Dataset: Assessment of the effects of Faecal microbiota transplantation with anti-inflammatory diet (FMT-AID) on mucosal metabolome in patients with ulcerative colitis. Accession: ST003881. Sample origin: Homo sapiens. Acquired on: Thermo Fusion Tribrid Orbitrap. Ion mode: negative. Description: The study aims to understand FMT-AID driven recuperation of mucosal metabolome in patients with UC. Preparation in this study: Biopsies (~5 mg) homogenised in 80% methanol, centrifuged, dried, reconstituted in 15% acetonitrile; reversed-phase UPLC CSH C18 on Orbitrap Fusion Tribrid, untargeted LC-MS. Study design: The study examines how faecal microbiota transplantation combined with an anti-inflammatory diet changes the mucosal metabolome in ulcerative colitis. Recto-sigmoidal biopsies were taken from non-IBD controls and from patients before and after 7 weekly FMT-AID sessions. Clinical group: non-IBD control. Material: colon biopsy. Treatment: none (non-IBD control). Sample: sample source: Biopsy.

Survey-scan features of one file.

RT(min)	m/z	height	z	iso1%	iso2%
8.72	407.2078	3.5e4	-	-	-
8.72	258.1713	3.4e4	-	-	-
8.72	345.1557	1.8e4	-	-	-
8.72	245.1396	1.8e4	-	-	-
8.72	238.9318	1.5e4	-	-	-
8.72	239.0927	1.4e4	-	-	-
8.72	262.9119	1.4e4	-	-	-
8.72	306.9192	1.2e4	-	-	-
8.72	148.9389	1.2e4	-	-	-
8.72	183.0299	1.1e4	-	-	-
8.72	224.0619	9.8e3	-	-	-
8.72	112.9832	9.3e3	-	-	-
8.72	167.0713	8.7e3	-	-	-
8.72	311.9345	8.6e3	-	-	-
8.72	233.0671	7.4e3	-	-	-
8.72	210.0982	7.4e3	-	-	-
8.72	389.1818	7.0e3	-	-	-
8.72	208.9216	6.4e3	-	-	-
8.75	313.1196	5.1e4	-	-	-
8.75	194.9243	4.0e4	-	-	-
8.75	384.9356	2.5e4	-	-	-
8.75	462.1773	1.8e4	-	-	-
8.75	299.9193	1.3e4	-	-	-
8.75	187.0400	1.1e4	-	-	-
8.75	210.0408	8.5e3	-	-	-
8.75	71.0136	6.6e3	-	-	-
8.75	195.0299	6.0e3	-	-	-
8.77	99.9256	6.5e4	-	-	-
8.77	113.9261	5.2e4	-	-	-
8.77	260.9164	3.5e4	-	-	-
8.77	207.0663	9.0e3	-	-	-
8.77	202.0721	8.2e3	-	-	-
8.77	205.0354	6.5e3	-	-	-
8.80	422.1823	6.0e4	-	-	-
8.80	491.1381	5.5e4	-	-	-
8.80	118.9267	3.5e4	-	-	-
8.80	102.9318	3.4e4	-	-	-
8.80	223.0959	3.2e4	-	-	-
8.80	257.0491	2.4e4	-	-	-
8.80	269.1396	1.9e4	-	-	-
8.80	160.9765	1.3e4	-	-	-
8.80	368.8898	1.1e4	-	-	-
8.80	309.1747	9.0e3	-	-	-
8.80	196.9219	7.8e3	-	-	-
8.80	289.1295	7.1e3	-	-	-
8.80	198.0408	6.6e3	-	-	-
8.83	265.1083	3.0e4	-	-	-
8.83	326.9035	1.8e4	-	-	-
8.83	396.8912	1.6e4	-	-	-
8.83	172.9579	8.6e3	-	-	-
8.83	327.1637	8.4e3	-	-	-
8.83	181.0870	8.2e3	-	-	-
8.83	130.9468	8.0e3	-	-	-
8.83	240.0751	7.9e3	-	-	-
8.83	218.9635	7.0e3	-	-	-
8.86	209.0949	7.3e4	-	-	-
8.86	213.1133	3.0e4	-	-	-
8.86	320.8865	1.2e4	-	-	-
8.86	259.1552	9.9e3	-	-	-
8.86	287.6119	9.6e3	-	-	-
8.86	285.1346	7.8e3	-	-	-
8.86	160.0695	6.6e3	-	-	-
8.86	90.9081	6.1e3	-	-	-
8.89	117.9189	3.0e4	-	-	-
8.89	129.9362	2.7e4	-	-	-
8.89	185.1183	1.9e4	-	-	-
8.89	541.2659	1.4e4	-	-	-
8.89	238.0776	1.1e4	-	-	-
8.89	159.9468	9.0e3	-	-	-
8.89	237.0770	8.4e3	-	-	-
8.89	181.0142	7.0e3	-	-	-
8.92	313.1146	5.8e4	-	-	-
8.92	239.1290	4.4e4	-	-	-
8.92	207.0122	2.7e4	-	-	-
8.92	267.1092	2.6e4	-	-	-
8.92	378.2038	2.2e4	-	-	-
8.92	302.1975	1.9e4	-	-	-
8.92	102.9333	1.7e4	-	-	-
8.92	429.2134	1.6e4	-	-	-
8.92	131.9472	1.4e4	-	-	-
8.92	257.1396	1.4e4	-	-	-
8.92	115.9233	1.2e4	-	-	-
8.92	750.3505	1.1e4	-	-	-
8.92	89.0258	1.1e4	-	-	-
8.92	471.2425	9.7e3	-	-	-
8.92	153.0556	7.8e3	-	-	-
8.92	323.1248	7.3e3	-	-	-
8.92	315.1814	6.6e3	-	-	-
8.92	99.0450	5.4e3	-	-	-
8.95	223.0977	8.3e4	-	-	-
8.95	385.1870	5.5e4	-	-	-
8.95	339.1815	3.4e4	-	-	-
8.95	329.1907	3.1e4	-	-	-
8.95	514.2853	2.1e4	-	-	-
8.95	285.0731	1.8e4	-	-	-
8.95	100.9258	8.6e3	-	-	-
8.95	104.9288	8.2e3	-	-	-
8.98	183.1026	7.8e4	-	-	-
8.98	154.9904	4.8e4	-	-	-
8.98	240.0515	3.3e4	-	-	-
8.98	478.2942	2.1e4	-	-	-
8.98	156.9875	1.5e4	-	-	-
8.98	227.0919	1.3e4	-	-	-
8.98	162.9823	1.2e4	-	-	-
8.98	379.1563	1.1e4	-	-	-
8.98	552.3675	9.7e3	-	-	-
8.98	171.9469	8.9e3	-	-	-
8.98	196.0615	6.9e3	-	-	-
8.98	156.0301	6.8e3	-	-	-
8.98	243.1603	6.4e3	-	-	-
8.98	137.0355	6.1e3	-	-	-
8.98	199.0612	6.1e3	-	-	-
9.01	110.9756	5.8e4	-	-	-
9.01	128.9496	5.6e4	-	-	-
9.01	98.9390	4.9e4	-	-	-
9.01	166.0509	3.6e4	-	-	-
9.01	287.1502	3.1e4	-	-	-
9.01	464.3148	2.8e4	-	-	-
9.01	213.0153	2.7e4	-	-	-
9.01	143.0712	2.2e4	-	-	-
9.01	498.2899	2.2e4	1	37	-
9.01	316.2132	1.8e4	-	-	-
9.01	195.0663	1.7e4	-	-	-
9.01	367.1586	1.7e4	-	-	-
9.01	399.2027	1.4e4	-	-	-
9.01	450.2071	1.3e4	-	-	-
9.01	539.2502	1.3e4	-	-	-
9.01	522.2840	1.2e4	-	-	-
9.01	295.1552	1.2e4	-	-	-
9.01	268.9548	1.0e4	-	-	-
9.01	393.1720	9.2e3	-	-	-
9.01	102.9377	8.6e3	-	-	-
9.01	436.2835	8.4e3	-	-	-
9.01	285.1710	8.3e3	-	-	-
9.01	115.0035	6.7e3	-	-	-
9.01	155.0349	6.6e3	-	-	-
9.04	353.1608	8.4e4	-	-	-
9.04	253.1083	7.9e4	1	12	-
9.04	483.2350	7.1e4	1	18	-
9.04	418.2351	4.9e4	-	-	-
9.04	272.1869	4.6e4	-	-	-
9.04	500.2786	4.5e4	1	31	-
9.04	524.2997	3.9e4	1	25	-
9.04	395.1825	3.0e4	-	-	-
9.04	209.0820	2.9e4	-	-	-
9.04	298.1565	2.5e4	-	-	-
9.04	225.1133	2.2e4	-	-	-
9.04	619.2894	2.1e4	1	38	-
9.04	283.1553	1.9e4	-	-	-
9.04	343.1764	1.6e4	-	-	-
9.04	476.2785	1.4e4	-	-	-
9.04	341.1795	1.3e4	-	-	-
9.04	311.1504	1.1e4	-	-	-
9.04	117.9248	1.0e4	-	-	-
9.04	68.9956	1.0e4	-	-	-
9.04	437.2677	9.3e3	-	-	-
9.04	155.0016	6.8e3	-	-	-
9.04	362.9410	6.6e3	-	-	-
9.04	197.1183	5.9e3	-	-	-
9.04	215.0926	5.1e3	-	-	-
9.07	462.2993	5.6e4	1	28	-
9.07	173.9261	4.0e4	-	-	-
9.07	375.0970	3.8e4	-	-	-
9.07	372.2295	3.1e4	-	-	-
9.07	197.0203	2.8e4	-	-	-
9.07	244.9717	2.8e4	-	-	-
9.07	450.2993	2.2e4	-	-	-
9.07	221.1184	1.4e4	-	-	-
9.07	178.9573	1.3e4	-	-	-
9.07	299.0311	1.2e4	-	-	-
9.07	169.0142	1.1e4	-	-	-
9.07	804.5772	9.9e3	-	-	-
9.07	208.0615	8.4e3	-	-	-
9.07	524.2787	8.3e3	-	-	-
9.07	279.1240	8.0e3	-	-	-
9.07	369.1742	6.0e3	-	-	-
9.10	169.0869	7.4e4	-	-	-
9.10	385.2234	4.7e4	-	-	-
9.10	311.0811	3.4e4	-	-	-
9.10	223.1341	2.8e4	-	-	-
9.10	417.2133	2.6e4	-	-	-
9.10	281.1760	2.2e4	-	-	-
9.10	513.2755	1.9e4	-	-	-
9.10	179.0713	1.8e4	-	-	-
9.10	271.1553	1.4e4	-	-	-
9.10	507.2729	1.3e4	-	-	-
9.10	480.3098	1.3e4	-	-	-
9.10	142.9289	8.3e3	-	-	-
9.10	210.0773	8.3e3	-	-	-
9.10	355.1950	6.5e3	-	-	-
9.10	313.2023	6.5e3	-	-	-
9.10	91.0990	5.5e3	-	-	-
9.13	204.9566	3.7e4	-	-	-
9.13	235.0977	2.1e4	-	-	-
9.13	203.1289	2.1e4	-	-	-
9.13	218.9723	2.1e4	-	-	-
9.13	289.0696	2.0e4	-	-	-
9.13	267.0877	1.8e4	-	-	-
9.13	84.9905	1.3e4	-	-	-
9.13	353.1965	1.0e4	-	-	-
9.13	211.0360	9.6e3	-	-	-
9.13	297.1345	8.9e3	-	-	-
9.13	178.0509	6.1e3	-	-	-
9.16	241.1447	2.4e4	-	-	-
9.16	473.2394	1.9e4	-	-	-
9.16	625.2619	1.6e4	-	-	-
9.16	126.9791	1.1e4	-	-	-
9.16	166.9941	1.1e4	-	-	-
9.16	255.0727	1.0e4	-	-	-
9.16	164.0716	9.3e3	-	-	-
9.16	128.9748	9.2e3	-	-	-
9.16	112.9876	8.6e3	-	-	-
9.16	154.9961	6.6e3	-	-	-
9.16	223.0460	6.1e3	-	-	-
9.16	244.9855	6.0e3	-	-	-
9.19	291.1603	5.4e4	1	19	-
9.19	383.2079	5.3e4	-	-	-
9.19	225.1497	3.6e4	-	-	-
9.19	189.9315	3.1e4	-	-	-
9.19	237.1135	2.4e4	-	-	-
9.19	393.1669	1.9e4	-	-	-
9.19	199.1340	1.2e4	-	-	-
9.19	257.9191	9.2e3	-	-	-
9.19	91.2348	6.5e3	-	-	-
9.19	90.7730	6.2e3	-	-	-
9.19	73.0293	6.0e3	-	-	-
9.19	142.9961	5.7e3	-	-	-
9.22	146.9385	6.0e4	-	-	-
9.22	411.2392	3.2e4	-	-	-
9.22	294.1713	2.3e4	-	-	-
9.22	112.0232	9.8e3	-	-	-
9.22	203.0866	7.3e3	-	-	-
9.22	315.1352	7.2e3	-	-	-
9.25	251.1290	5.0e4	-	-	-
9.25	249.1134	4.3e4	-	-	-
9.25	310.1638	3.3e4	-	-	-
9.25	288.9367	1.5e4	-	-	-
9.25	289.1060	9.1e3	-	-	-
9.25	130.9835	8.2e3	-	-	-
9.25	417.1898	7.6e3	-	-	-
9.25	437.2160	6.8e3	-	-	-
9.28	158.9784	8.4e4	1	12	-
9.28	226.9661	5.6e4	1	16	-
9.28	349.2023	4.8e4	1	26	-
9.28	91.0132	3.4e4	-	-	-
9.28	145.9416	1.2e4	-	-	-
9.28	188.9331	9.6e3	-	-	-
9.28	132.0123	5.2e3	-	-	-
9.28	201.1496	4.5e3	-	-	-
9.31	157.0117	7.7e4	-	-	-
9.31	321.1321	4.1e4	-	-	-
9.31	431.2289	1.8e4	-	-	-
9.31	177.0404	1.7e4	-	-	-
9.31	102.9486	1.6e4	-	-	-
9.31	85.0293	6.1e3	-	-	-
9.31	359.1714	5.9e3	-	-	-
9.31	143.0461	5.5e3	-	-	-
9.34	177.0920	4.0e4	-	-	-
9.34	112.0515	2.0e4	-	-	-
9.34	451.2457	1.9e4	-	-	-
9.34	179.1077	1.4e4	-	-	-
9.34	89.0257	1.3e4	-	-	-
9.34	208.0544	7.5e3	-	-	-
9.34	153.0556	6.5e3	-	-	-
9.37	130.0872	4.1e4	-	-	-
9.37	383.2441	3.5e4	1	25	-
9.37	457.2443	2.0e4	-	-	-
9.37	397.2211	1.1e4	-	-	-
9.37	279.2332	8.5e3	-	-	-
9.37	237.0617	8.2e3	-	-	-
9.37	180.0666	7.7e3	-	-	-
9.37	295.2280	7.4e3	-	-	-
9.37	163.0611	6.7e3	-	-	-
9.40	269.1396	8.3e4	1	13	-
9.40	329.2336	8.2e4	1	19	-
9.40	333.2074	6.8e4	-	-	-
9.40	382.2236	6.0e4	-	-	-
9.40	473.2395	4.4e4	-	-	-
9.40	90.9939	3.4e4	-	-	-
9.40	209.0820	2.3e4	-	-	-
9.40	658.1731	2.1e4	-	-	-
9.40	447.1930	1.7e4	-	-	-
9.40	377.1586	1.4e4	-	-	-
9.40	297.0474	1.3e4	-	-	-
9.40	114.0559	8.9e3	-	-	-
9.40	240.0808	8.7e3	-	-	-
9.40	283.2644	7.3e3	-	-	-
9.40	200.0565	6.0e3	-	-	-
9.43	513.2456	9.3e4	-	-	-
9.43	229.1446	9.1e4	-	-	-
9.43	446.2033	8.4e4	-	-	-
9.43	646.1889	7.6e4	1	36	-
9.43	247.1705	7.3e4	-	-	-
9.43	383.2077	7.2e4	-	-	-
9.43	369.2285	5.5e4	1	20	-
9.43	91.0132	3.8e4	-	-	-
9.43	291.1602	3.3e4	-	-	-
9.43	441.2497	2.9e4	-	-	-
9.43	116.0715	2.2e4	-	-	-
9.43	233.1184	1.7e4	-	-	-
9.43	267.0439	1.7e4	-	-	-
9.43	467.2395	1.3e4	-	-	-
9.43	195.9129	1.2e4	-	-	-
9.43	301.1659	1.1e4	-	-	-
9.43	191.0561	9.9e3	-	-	-
9.43	403.3068	7.7e3	-	-	-
9.43	271.1917	7.3e3	-	-	-
9.43	357.1922	7.3e3	-	-	-
9.43	412.9668	6.1e3	-	-	-
9.46	403.1896	9.0e4	-	-	-
9.46	420.1584	6.6e4	1	37	-
9.46	420.2275	6.6e4	-	-	-
9.46	229.0452	3.8e4	-	-	-
9.46	241.1447	3.8e4	-	-	-
9.46	267.1141	3.6e4	-	-	-
9.46	267.1604	3.5e4	-	-	-
9.46	223.1340	3.4e4	-	-	-
9.46	420.2817	2.7e4	-	-	-
9.46	405.1868	2.6e4	-	-	-
9.46	341.1608	1.6e4	-	-	-
9.46	317.1972	1.6e4	-	-	-
9.46	239.0598	1.4e4	-	-	-
9.46	68.9956	8.8e3	-	-	-
9.46	459.2233	8.6e3	-	-	-
9.46	101.9413	7.8e3	-	-	-
9.48	191.1077	6.6e4	-	-	-
9.48	499.1643	4.2e4	-	-	-
9.48	105.0623	3.2e4	-	-	-
9.48	394.2966	3.1e4	-	-	-
9.48	293.1798	2.3e4	-	-	-
9.48	472.2122	1.9e4	-	-	-
9.48	105.0634	1.6e4	-	-	-
9.48	450.2612	1.2e4	-	-	-
9.48	472.2220	9.5e3	-	-	-
9.51	420.2721	5.8e4	-	-	-
9.51	252.0879	2.9e4	-	-	-
9.51	455.2295	1.1e4	-	-	-
9.54	311.1861	6.3e4	1	20	-
9.54	700.4371	3.5e4	1	42	-
9.54	315.1814	3.5e4	-	-	-
9.54	785.4748	3.3e4	1	53	-
9.54	211.1340	2.3e4	-	-	-
9.54	714.4528	1.6e4	-	-	-
9.54	672.4052	1.2e4	-	-	-
9.57	377.1583	7.8e4	-	-	-
9.57	227.1290	7.3e4	-	-	-
9.57	684.4235	5.9e4	-	-	-
9.57	209.1547	5.9e4	-	-	-
9.57	195.1391	5.6e4	-	-	-
9.57	492.1810	5.4e4	1	29	-
9.57	323.1865	4.4e4	-	-	-
9.57	220.1468	4.3e4	-	-	-
9.57	686.4211	3.6e4	1	40	-
9.57	255.0795	2.6e4	-	-	-
9.57	311.1502	1.8e4	-	-	-
9.57	266.0362	1.5e4	-	-	-
9.57	281.1760	9.0e3	-	-	-
9.61	329.1526	7.7e4	-	-	-
9.61	210.0772	6.9e4	-	-	-
9.61	221.9469	5.4e4	-	-	-
9.61	173.5382	5.2e4	-	-	-
9.61	355.1763	4.0e4	-	-	-
9.61	378.1535	2.9e4	-	-	-
9.61	423.1334	2.6e4	-	-	-
9.61	217.1446	2.5e4	-	-	-
9.61	504.2019	2.4e4	-	-	-
9.61	260.9164	2.4e4	-	-	-
9.61	640.4005	2.3e4	1	48	-
9.61	337.1660	2.3e4	-	-	-
9.61	246.0751	2.0e4	-	-	-
9.61	235.9262	1.9e4	-	-	-
9.61	397.2595	1.7e4	-	-	-
9.61	514.2853	1.6e4	-	-	-
9.61	447.1659	1.6e4	-	-	-
9.61	287.1865	1.4e4	-	-	-
9.61	145.9308	1.3e4	-	-	-
9.61	164.9272	1.1e4	-	-	-
9.61	392.2082	1.1e4	-	-	-
9.63	232.0594	8.5e4	2	20	-
9.63	169.1233	7.0e4	-	-	-
9.63	464.3147	6.4e4	1	25	-
9.63	339.1816	6.4e4	-	-	-
9.63	280.0828	5.4e4	-	-	-
9.63	310.9312	4.1e4	-	-	-
9.63	589.3035	3.9e4	-	-	-
9.63	325.2020	3.1e4	-	-	-
9.63	244.1378	3.1e4	-	-	-
9.63	337.2023	2.9e4	-	-	-
9.63	315.1967	2.6e4	-	-	-
9.63	316.9479	2.5e4	-	-	-
9.63	279.1604	1.6e4	-	-	-
9.63	481.2995	1.6e4	-	-	-
9.63	377.2335	1.4e4	-	-	-
9.63	299.1865	1.4e4	-	-	-
9.63	328.9040	1.4e4	-	-	-
9.63	622.4093	1.4e4	-	-	-
9.63	159.9468	1.1e4	-	-	-
9.63	287.6120	9.9e3	-	-	-
9.63	177.0556	9.4e3	-	-	-
9.63	100.9350	8.7e3	-	-	-
